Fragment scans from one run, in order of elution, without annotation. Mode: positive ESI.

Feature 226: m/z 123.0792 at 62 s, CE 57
50.1891 73
50.5223 88
69.7667 87
94.4599 100

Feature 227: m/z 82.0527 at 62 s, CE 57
55.9346 84
67.0420 100
72.9371 31

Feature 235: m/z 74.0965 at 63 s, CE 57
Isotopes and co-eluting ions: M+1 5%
66.9980 1
74.0965 100

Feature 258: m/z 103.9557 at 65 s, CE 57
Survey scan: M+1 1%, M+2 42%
62.9293 100

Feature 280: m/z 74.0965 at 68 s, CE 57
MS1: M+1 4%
74.0965 100

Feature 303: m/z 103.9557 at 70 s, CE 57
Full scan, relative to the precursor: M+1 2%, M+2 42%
62.9293 100

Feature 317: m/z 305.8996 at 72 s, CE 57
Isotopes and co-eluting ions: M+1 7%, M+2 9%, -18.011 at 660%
196.7715 48
219.1804 100
226.8938 61
299.1245 45

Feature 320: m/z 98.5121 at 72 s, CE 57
55.9347 33
56.9425 100
57.9351 6
57.9429 2
70.0652 4
72.9372 80
73.9376 2
90.9479 24

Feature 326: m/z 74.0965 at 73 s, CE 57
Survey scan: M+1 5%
74.0965 100

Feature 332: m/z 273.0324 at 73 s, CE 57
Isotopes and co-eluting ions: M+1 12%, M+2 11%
65.0388 3
72.9372 3
90.9478 3
91.0544 100
113.9639 6
131.9744 3
150.0004 2
165.0000 24
198.9693 4
206.0266 5
208.0059 6
232.0058 7
250.0165 19
273.0316 3

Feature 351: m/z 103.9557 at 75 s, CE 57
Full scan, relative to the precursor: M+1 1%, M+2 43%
62.9293 100

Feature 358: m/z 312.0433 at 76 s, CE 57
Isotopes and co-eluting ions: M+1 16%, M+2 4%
103.0543 4
130.0653 100
201.0111 2
209.9852 2
217.9901 10
236.0007 5
245.0375 2
289.0274 4

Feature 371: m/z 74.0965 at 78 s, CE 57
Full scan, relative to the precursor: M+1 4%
74.0965 100

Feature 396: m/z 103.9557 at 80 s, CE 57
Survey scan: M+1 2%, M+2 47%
62.9293 100

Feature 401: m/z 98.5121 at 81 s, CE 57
55.9347 29
56.0497 3
56.9425 100
57.9350 5
57.9429 3
70.0653 8
72.9372 85
73.9376 2
90.9478 27

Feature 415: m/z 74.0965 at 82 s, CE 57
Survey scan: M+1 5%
74.0965 100

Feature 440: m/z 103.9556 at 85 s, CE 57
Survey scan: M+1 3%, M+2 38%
62.9293 100

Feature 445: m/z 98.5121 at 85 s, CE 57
55.9347 28
56.0498 4
56.9425 100
57.9350 7
57.9429 3
70.0653 9
72.9372 93
74.9529 2
90.9478 30

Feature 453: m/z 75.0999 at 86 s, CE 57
75.0998 100

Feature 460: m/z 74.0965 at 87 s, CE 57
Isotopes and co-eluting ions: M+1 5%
74.0966 100

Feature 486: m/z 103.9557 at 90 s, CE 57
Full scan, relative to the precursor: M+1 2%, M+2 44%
62.9293 100

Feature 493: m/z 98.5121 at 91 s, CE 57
55.9347 30
56.0497 2
56.9425 100
57.9350 6
57.9429 2
70.0652 7
72.9372 92
73.9377 2
90.9478 34

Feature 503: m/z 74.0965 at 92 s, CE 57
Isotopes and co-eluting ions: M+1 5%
74.0966 100

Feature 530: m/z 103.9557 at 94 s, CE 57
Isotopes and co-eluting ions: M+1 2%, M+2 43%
62.9293 100

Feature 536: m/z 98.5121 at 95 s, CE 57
55.9347 30
56.0497 3
56.9425 100
57.9351 6
70.0653 7
72.9372 85
90.9478 27

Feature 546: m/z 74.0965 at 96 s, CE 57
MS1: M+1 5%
74.0965 100

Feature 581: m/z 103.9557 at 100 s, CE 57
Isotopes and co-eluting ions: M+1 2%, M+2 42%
62.9293 100

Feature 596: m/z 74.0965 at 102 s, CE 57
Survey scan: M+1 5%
74.0965 100

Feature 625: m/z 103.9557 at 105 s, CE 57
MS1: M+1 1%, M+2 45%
62.9293 100

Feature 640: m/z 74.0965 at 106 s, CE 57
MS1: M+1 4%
74.0966 100

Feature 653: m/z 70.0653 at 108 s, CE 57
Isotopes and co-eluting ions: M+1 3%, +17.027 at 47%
68.0497 2
70.0653 100

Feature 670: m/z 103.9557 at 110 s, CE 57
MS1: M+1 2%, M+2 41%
62.9293 100

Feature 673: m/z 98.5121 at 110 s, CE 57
55.9347 29
56.0498 3
56.9425 100
57.9351 7
70.0653 8
72.9372 99
90.9478 37

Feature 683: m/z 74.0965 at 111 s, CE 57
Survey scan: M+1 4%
74.0966 100

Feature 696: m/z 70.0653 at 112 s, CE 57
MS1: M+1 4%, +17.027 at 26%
68.0497 2
70.0653 100

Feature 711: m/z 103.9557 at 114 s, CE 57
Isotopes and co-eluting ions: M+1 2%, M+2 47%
62.9293 100

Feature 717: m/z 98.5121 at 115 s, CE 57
55.9347 32
56.0498 3
56.9425 95
57.9351 7
57.9429 2
70.0652 6
72.9372 100
73.9375 3
90.9478 40

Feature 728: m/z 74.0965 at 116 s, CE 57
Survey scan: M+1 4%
74.0965 100

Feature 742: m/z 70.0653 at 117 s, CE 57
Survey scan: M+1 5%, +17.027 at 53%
68.0496 2
70.0653 100

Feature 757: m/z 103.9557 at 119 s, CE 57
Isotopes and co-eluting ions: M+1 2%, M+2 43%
62.9293 100

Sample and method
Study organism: Eggerthella lenta
MS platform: Thermo Q Exactive HF hybrid Orbitrap
Run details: material: Bacterial culture supernatant; chromatography: HILIC; ACQUITY UPLC BEH Amide (150 x 2.1mm,1.7um)
Data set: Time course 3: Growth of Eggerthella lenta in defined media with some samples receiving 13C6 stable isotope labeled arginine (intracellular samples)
